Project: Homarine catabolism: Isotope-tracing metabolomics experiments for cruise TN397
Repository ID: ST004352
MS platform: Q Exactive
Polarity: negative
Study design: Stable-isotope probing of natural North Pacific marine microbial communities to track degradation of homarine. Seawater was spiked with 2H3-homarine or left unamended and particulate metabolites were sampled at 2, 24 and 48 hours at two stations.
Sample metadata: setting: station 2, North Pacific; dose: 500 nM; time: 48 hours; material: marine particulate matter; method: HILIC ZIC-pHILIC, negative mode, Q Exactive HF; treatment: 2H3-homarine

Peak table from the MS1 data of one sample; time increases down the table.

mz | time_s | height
191.093 | 859 | 9.4e4
188.093 | 859 | 7.9e4
155.035 | 859 | 6.5e4
80.011 | 859 | 6.1e4
149.054 | 859 | 6.1e4
243.100 | 859 | 5.6e4
153.030 | 859 | 5.6e4
187.073 | 859 | 4.7e4
116.024 | 860 | 2.1e5
110.043 | 860 | 1.4e5
210.078 | 860 | 1.1e5
200.094 | 860 | 9.0e4
148.062 | 860 | 8.7e4
154.061 | 860 | 7.2e4
204.089 | 860 | 6.9e4
116.034 | 860 | 6.9e4
125.071 | 860 | 6.2e4
61.008 | 860 | 5.7e4
148.961 | 861 | 1.4e5
135.067 | 861 | 1.2e5
172.976 | 861 | 7.3e4
92.013 | 861 | 6.0e4
216.089 | 862 | 1.3e5
73.016 | 863 | 4.2e5
84.019 | 863 | 2.1e5
173.083 | 863 | 1.7e5
133.040 | 863 | 1.7e5
98.035 | 863 | 1.3e5
166.061 | 863 | 1.2e5
158.046 | 863 | 1.2e5
117.020 | 863 | 1.1e5
162.078 | 863 | 1.1e5
160.062 | 863 | 1.1e5
94.040 | 863 | 8.5e4
169.051 | 863 | 8.0e4
200.057 | 863 | 7.9e4
176.082 | 863 | 7.5e4
97.003 | 863 | 7.4e4
132.019 | 863 | 6.7e4
205.073 | 863 | 5.9e4
96.044 | 863 | 5.8e4
99.055 | 863 | 4.6e4
255.100 | 863 | 4.6e4
163.062 | 863 | 5.5e5
124.051 | 863 | 4.7e5
61.002 | 863 | 2.5e5
177.077 | 863 | 2.3e5
134.071 | 863 | 1.9e5
198.078 | 863 | 1.5e5
135.055 | 863 | 1.5e5
137.046 | 863 | 1.3e5
150.030 | 863 | 1.2e5
174.067 | 863 | 1.1e5
135.030 | 863 | 1.1e5
79.029 | 863 | 1.1e5
201.078 | 863 | 1.0e5
164.082 | 863 | 1.0e5
146.054 | 863 | 9.6e4
196.062 | 863 | 8.6e4
151.050 | 863 | 8.4e4
188.057 | 863 | 8.4e4
110.024 | 863 | 8.3e4
193.073 | 863 | 8.0e4
174.078 | 863 | 7.6e4
126.030 | 863 | 7.6e4
93.028 | 863 | 7.3e4
93.045 | 863 | 7.3e4
213.089 | 863 | 7.3e4
117.045 | 863 | 7.2e4
119.035 | 863 | 6.8e4
158.035 | 863 | 5.5e4
230.105 | 863 | 5.4e4
155.045 | 863 | 4.6e4
85.003 | 863 | 4.6e4
152.082 | 863 | 4.5e4
61.027 | 864 | 1.1e5
123.030 | 864 | 6.6e4
61.043 | 864 | 5.8e4
165.041 | 864 | 5.2e4
123.067 | 864 | 4.8e4
135.944 | 865 | 8.8e4
84.027 | 866 | 1.1e5
72.008 | 866 | 1.0e5
137.054 | 866 | 6.3e4
187.062 | 867 | 1.8e5
96.008 | 867 | 1.5e5
72.992 | 867 | 1.3e5
100.039 | 867 | 1.3e5
239.105 | 867 | 4.9e4
108.038 | 868 | 1.2e5
118.941 | 869 | 3.7e5
124.050 | 870 | 5.3e5
152.917 | 871 | 4.4e5
125.035 | 872 | 4.5e5
65.997 | 872 | 4.4e5
61.115 | 872 | 4.0e5
171.067 | 873 | 4.9e5
146.071 | 873 | 3.6e5
74.024 | 874 | 5.2e5
84.008 | 874 | 4.3e5
